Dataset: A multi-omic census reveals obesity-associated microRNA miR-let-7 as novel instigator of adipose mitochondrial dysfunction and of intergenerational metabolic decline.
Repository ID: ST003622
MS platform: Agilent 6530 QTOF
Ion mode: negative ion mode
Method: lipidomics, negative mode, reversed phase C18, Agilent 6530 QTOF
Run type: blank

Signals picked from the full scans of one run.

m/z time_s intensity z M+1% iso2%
225.147 47 4.3e3 - - -
827.490 47 4.2e3 1 52 52
239.161 47 3.7e3 - - -
409.256 47 3.6e3 1 40 -
249.147 47 1.9e3 - - -
257.174 47 1.9e3 - - -
453.281 47 1.8e3 - - -
293.176 47 1.0e4 1 19 -
587.378 47 6.0e3 1 37 -
301.000 47 2.4e3 - - -
456.218 47 2.0e3 - - -
783.464 48 6.7e3 1 52 49
561.151 48 5.4e3 1 23 -
255.009 48 2.4e3 - - -
686.318 48 2.0e3 - - -
121.030 48 1.9e3 - - -
807.508 48 2.0e4 1 47 16
584.322 48 6.4e3 1 45 17
543.351 48 3.7e3 1 37 -
217.120 48 2.4e3 - - -
325.182 49 6.1e3 1 22 -
786.465 49 2.0e3 1 33 -
625.162 49 5.2e3 1 24 -
233.151 49 4.4e3 - - -
572.321 49 4.1e3 1 47 -
277.180 49 3.1e3 - - -
150.997 49 2.2e3 - - -
733.439 49 1.8e3 1 60 -
763.482 50 2.5e4 1 42 14
739.437 50 9.4e3 1 37 43
962.025 51 3.3e3 - - -
963.004 51 3.8e3 - - -
1214.181 51 1.8e3 - - -
966.000 52 6.5e4 1 23 4
719.455 52 2.5e4 1 40 12
1062.018 52 1.9e4 1 27 9
695.411 52 9.4e3 1 43 42
978.979 52 5.8e3 - - -
1186.149 52 2.5e3 - - -
980.017 52 1.2e7 1 24 4
980.253 52 1.1e6 1 21 -
1033.988 52 4.4e5 1 21 4
955.971 52 1.4e5 1 20 34
983.012 52 1.2e5 1 15 -
805.984 52 7.5e4 1 17 3
981.626 52 1.7e4 - - -
982.411 52 1.6e4 - - -
1079.977 52 1.5e4 1 43 13
1010.025 52 1.1e4 1 29 -
1040.037 52 9.6e3 1 30 14
994.029 52 6.2e3 - - -
996.013 52 4.3e3 - - -
981.750 52 3.5e3 - - -
1024.039 52 3.0e3 - - -
1051.946 52 2.8e3 1 56 -
689.409 52 1.8e3 - - -
675.429 54 2.2e4 1 39 -
171.135 54 4.8e3 - - -
337.204 54 4.0e3 - - -
381.229 55 4.3e3 - - -
253.139 55 1.9e3 - - -
651.386 55 1.1e4 1 33 40
689.173 55 3.3e3 - - -
425.255 55 2.9e3 - - -
631.400 57 1.7e4 1 40 10
777.494 57 1.8e3 - - -
373.009 57 2.7e3 - - -
337.209 57 2.2e3 - - -
653.300 57 2.0e3 - - -
607.358 58 8.5e3 1 40 39
301.002 58 2.3e3 - - -
283.034 58 2.2e3 - - -
221.019 58 2.1e3 - - -
224.999 58 7.4e3 - - -
753.188 58 2.5e3 1 31 -
209.002 58 2.3e3 - - -
154.989 58 2.3e3 - - -
339.198 59 8.4e3 1 27 14
253.030 59 3.6e3 - - -
336.178 59 1.9e3 - - -
302.997 59 1.8e3 - - -
335.035 60 2.5e3 - - -
587.261 60 2.0e3 - - -
146.972 60 1.9e3 - - -
570.308 60 1.8e3 - - -
171.025 60 2.7e4 1 7 -
587.367 60 1.2e4 1 32 11
563.331 60 4.6e3 1 41 40
291.006 60 3.9e3 - - -
505.258 60 3.6e3 1 42 -
306.024 60 2.2e3 - - -
499.264 60 2.0e3 1 34 -
300.005 60 1.8e3 - - -
334.075 60 1.8e3 - - -
143.989 61 1.4e4 - - -
174.000 61 5.2e3 - - -
235.166 61 2.5e3 - - -
375.177 61 2.4e3 - - -
709.426 61 1.8e3 - - -
400.144 62 3.9e3 - - -
586.356 62 2.5e3 - - -
568.327 62 2.2e3 1 52 -
248.958 62 3.5e4 - - -
89.023 62 4.9e3 - - -
171.093 62 3.1e3 - - -
195.991 62 2.1e3 - - -
475.217 62 2.1e3 - - -
689.438 62 1.9e3 1 54 -
341.109 63 4.4e3 - - -
154.995 63 2.8e3 - - -
221.016 63 2.5e3 - - -
358.995 63 2.4e3 - - -
665.399 63 2.3e3 - - -
249.968 63 2.3e3 - - -
620.999 63 2.0e3 - - -
269.085 63 1.8e3 - - -
482.150 63 1.8e3 - - -
197.961 64 6.4e3 - - -
116.970 64 4.7e3 - - -
401.131 64 3.5e3 - - -
718.415 64 2.4e3 - - -
204.968 64 1.8e3 - - -
157.119 64 1.8e3 - - -
194.987 64 4.0e4 - - -
150.997 64 4.4e3 - - -
276.990 65 6.4e3 - - -
61.987 65 6.1e3 - - -
283.032 65 2.7e3 - - -
519.292 65 2.7e3 1 40 43
397.226 65 2.6e3 1 28 27
800.420 65 2.2e3 - - -
422.136 65 2.2e3 - - -
543.334 65 1.6e4 1 35 10
542.335 65 3.9e3 - - -
621.373 65 2.1e3 1 43 -
294.178 65 1.9e3 - - -
305.213 66 4.3e3 1 21 -
250.143 66 2.8e3 - - -
180.970 66 2.1e3 - - -
445.198 66 1.5e4 - - -
291.197 66 4.5e3 - - -
556.326 66 2.0e3 - - -
321.208 67 6.1e3 - - -
353.200 67 4.1e3 - - -
265.146 67 9.9e3 - - -
319.194 67 8.5e3 1 28 -
101.001 67 5.2e3 - - -
401.193 67 4.9e3 1 25 -
423.144 67 2.1e3 - - -
1287.017 68 5.0e3 1 30 -
181.069 68 4.4e3 - - -
756.394 68 3.5e3 1 49 -
674.388 68 3.1e3 - - -
376.099 68 2.3e3 - - -
277.181 68 4.3e3 - - -
311.167 68 2.5e3 - - -
675.420 68 2.5e3 1 39 27
340.122 68 2.3e3 - - -
499.306 69 2.6e4 1 33 8
498.309 69 6.2e3 - - -
266.148 69 2.0e3 - - -
255.010 69 5.1e3 - - -
249.971 69 2.3e3 - - -
485.287 69 1.9e3 - - -
309.173 70 5.8e3 1 21 -
499.169 70 5.1e3 1 27 -
475.257 70 4.0e3 1 34 36
179.054 70 3.0e3 - - -
712.368 71 4.1e3 1 47 -
630.364 71 4.2e3 - - -
234.974 71 3.1e3 - - -
132.866 71 2.5e3 - - -
197.047 71 2.0e3 - - -
209.004 72 1.9e3 - - -
197.963 72 4.4e3 - - -
224.023 72 2.5e3 - - -
454.283 73 7.9e3 - - -
557.344 73 2.3e3 - - -
441.260 73 2.1e3 1 42 -
455.280 73 3.2e4 1 26 6
446.202 73 3.9e3 - - -
421.156 74 5.1e3 - - -
669.347 74 1.9e3 1 54 -
431.235 74 4.6e3 - - -
1594.020 74 3.4e3 1 50 -
433.233 74 2.1e3 - - -
587.349 75 2.3e3 - - -
586.337 75 5.1e3 - - -
292.025 75 2.1e3 - - -
668.340 76 4.6e3 - - -
134.864 76 2.4e3 - - -
387.211 77 2.9e3 1 36 39
411.254 77 2.1e4 1 23 -
410.257 78 5.6e3 - - -
233.026 78 3.8e3 - - -
513.320 78 2.8e3 - - -
542.310 79 5.4e3 - - -
624.314 79 4.4e3 1 47 20
269.086 79 1.8e3 - - -
627.292 80 2.2e3 - - -
292.019 80 1.9e3 - - -
199.168 81 5.3e3 1 20 -
157.120 81 1.8e3 - - -
580.287 83 4.0e3 1 35 12
367.228 83 3.4e3 1 27 -
568.326 83 2.1e3 1 39 -
499.297 83 3.0e3 - - -
489.275 84 1.4e4 1 34 8
498.285 84 5.0e3 - - -
634.260 84 2.1e3 - - -
121.031 84 1.9e3 - - -
292.027 84 1.9e3 - - -
469.295 85 3.0e3 - - -
673.393 85 1.9e3 1 51 -
455.274 88 1.9e3 - - -
536.262 89 2.2e3 - - -
256.234 89 2.1e3 - - -
446.199 89 2.5e3 1 23 -
629.367 90 2.4e3 - - -
473.280 92 1.4e4 1 32 8
374.991 94 2.8e3 - - -
425.266 94 1.8e3 - - -
225.184 96 2.3e3 - - -
225.000 98 2.1e3 - - -
100.999 99 2.3e3 - - -
489.275 100 1.3e4 1 33 7
585.341 100 2.6e3 - - -
96.968 105 1.8e3 - - -
341.267 106 4.8e3 1 26 -
541.315 107 2.2e3 1 40 -
217.121 108 2.1e3 - - -
158.937 110 2.7e3 - - -
309.173 115 3.0e3 - - -
456.994 116 2.0e3 - - -
217.121 118 2.0e3 - - -
239.200 121 1.9e3 - - -
341.110 121 1.8e3 - - -
627.020 126 2.0e3 - - -
228.203 126 2.0e3 - - -
217.121 127 2.2e3 - - -
227.199 128 1.4e4 - - -
309.192 128 2.9e3 - - -
158.937 134 2.5e3 - - -
217.121 137 2.1e3 - - -
224.023 137 2.0e3 - - -
389.288 138 3.3e3 - - -
225.001 140 2.8e3 - - -
400.142 141 1.9e3 - - -
171.098 145 1.8e3 - - -
446.202 146 3.0e3 - - -
101.003 148 2.0e3 - - -
655.420 151 2.4e3 1 50 -
456.994 151 1.9e3 - - -
423.144 151 1.8e3 - - -
225.002 152 2.4e3 - - -
358.996 152 1.8e3 - - -
335.218 153 4.0e3 1 23 -
253.215 154 2.6e4 1 18 -
353.200 154 2.8e3 - - -
224.022 156 2.0e3 - - -
309.174 158 3.4e3 - - -
323.218 159 2.0e3 - - -
217.122 159 2.0e3 - - -
241.215 159 1.1e4 1 21 -
291.197 160 1.8e3 - - -
695.310 162 1.0e4 1 40 12
671.265 163 2.6e3 1 40 41
423.150 163 1.8e3 - - -
397.225 165 2.1e3 1 34 -
255.011 169 1.8e3 - - -
489.276 173 4.6e3 - - -
337.228 175 2.5e3 - - -
279.231 178 6.4e3 1 25 -
267.231 178 4.0e3 1 25 -
158.937 179 2.1e3 - - -
101.001 182 2.9e3 - - -
225.003 182 2.0e3 - - -
255.231 182 1.6e5 1 18 2
501.240 182 3.6e3 1 29 -
391.204 182 2.0e3 - - -
337.234 183 2.2e4 1 23 -
419.237 183 8.1e3 1 24 -
158.937 185 2.0e3 - - -
225.005 186 2.1e3 - - -
242.175 186 2.0e3 - - -
415.305 187 1.9e3 1 31 -
417.319 188 3.6e3 1 35 -
759.496 188 1.9e3 1 53 -
641.411 188 1.8e3 - - -
537.377 189 6.5e3 1 40 11
233.027 190 2.7e3 - - -
389.288 192 2.4e3 - - -
281.247 195 3.4e4 1 20 -
225.002 195 2.5e3 - - -
400.145 195 2.2e3 - - -
363.249 196 4.5e3 1 26 -
715.469 196 1.8e3 1 56 29
225.002 200 2.3e3 - - -
544.384 201 2.4e3 1 38 -
495.366 201 1.8e3 1 37 -
239.094 202 2.5e3 - - -
269.246 203 9.7e3 1 20 -
270.249 203 1.8e3 - - -
671.449 204 2.1e3 1 46 21
239.095 206 2.3e3 - - -
158.938 206 1.9e3 - - -
591.422 207 2.2e3 1 45 -
376.099 207 1.9e3 - - -
341.109 209 2.1e3 - - -
703.441 212 1.9e3 1 35 -
627.424 214 2.3e3 1 42 -
225.005 215 2.1e3 - - -
59.076 216 3.8e3 - - -
239.093 217 2.7e3 - - -
217.121 218 1.9e3 - - -
224.025 220 2.0e3 - - -
423.310 221 2.2e3 1 35 -
677.433 223 2.4e3 1 47 -
283.263 224 1.0e5 1 19 2
365.265 224 1.4e4 1 22 5
447.268 224 4.6e3 1 31 10
239.095 224 2.5e3 - - -
529.276 224 2.3e3 1 30 -
451.302 225 6.3e3 1 33 -
369.299 226 3.2e4 1 23 5
158.938 226 1.9e3 - - -
227.126 228 2.0e3 - - -
397.297 228 5.7e3 1 31 -
130.943 228 2.2e3 - - -
389.294 232 2.6e3 - - -
225.003 232 2.3e3 - - -
309.172 233 2.4e3 1 21 -
309.277 234 1.9e3 1 29 -
603.386 235 8.3e3 1 40 11
657.360 235 2.1e3 1 55 -
521.383 235 2.4e4 1 36 8
421.155 235 2.5e3 - - -
606.363 236 2.0e3 1 45 -
158.937 239 1.9e3 - - -
641.408 240 9.8e3 1 42 18
655.421 242 2.0e3 1 43 -
59.076 244 3.5e3 - - -
297.274 245 2.6e3 - - -
297.278 246 2.0e3 1 27 -
423.324 247 2.5e3 1 33 -
358.995 249 2.0e3 - - -
101.933 249 1.9e3 - - -
397.329 250 1.8e3 1 37 -
233.028 255 4.7e3 - - -
1040.037 255 2.3e3 - - -
520.908 255 1.9e3 - - -
255.010 256 2.2e3 - - -
358.997 259 1.8e3 - - -
465.307 262 3.8e3 1 38 22
174.001 265 2.3e3 - - -
225.003 267 2.4e3 - - -
311.294 268 3.8e3 1 27 -
282.250 268 1.9e3 - - -
59.076 272 3.5e3 - - -
519.367 275 5.9e3 1 43 14
422.135 278 1.8e3 - - -
915.598 284 6.7e3 1 63 25
225.005 284 2.2e3 - - -
101.002 285 2.8e3 - - -
507.366 285 2.2e3 - - -
225.002 286 2.5e3 - - -
479.372 287 1.7e4 1 31 7
561.376 287 2.6e3 1 41 -
224.024 294 2.7e3 - - -
425.362 294 2.2e3 1 42 -
269.243 294 1.9e3 - - -
575.431 296 2.3e3 1 41 -
353.201 296 1.8e3 - - -
409.309 305 3.4e3 - - -
158.938 307 1.9e3 - - -
282.251 307 1.8e3 - - -
422.134 308 2.0e3 - - -
217.122 310 1.8e3 - - -
233.027 311 2.1e3 - - -
339.325 314 3.5e3 1 28 -
341.110 320 2.1e3 - - -
376.100 321 1.8e3 - - -
225.003 322 2.4e3 - - -
421.155 322 2.0e3 - - -
577.447 322 1.9e3 - - -
552.498 322 1.9e3 1 39 -
309.174 323 2.1e3 - - -
217.122 324 1.8e3 - - -
655.421 325 2.7e3 1 46 -
225.006 326 2.2e3 - - -
565.445 327 3.5e3 1 35 12
637.466 328 4.2e3 1 43 15
422.130 331 1.9e3 - - -
374.992 334 1.9e3 - - -
358.995 334 2.0e3 - - -
353.201 337 1.9e3 - - -
353.341 338 2.3e3 1 31 -
305.214 341 1.8e3 - - -
454.117 344 2.2e3 - - -
309.173 347 2.0e3 - - -
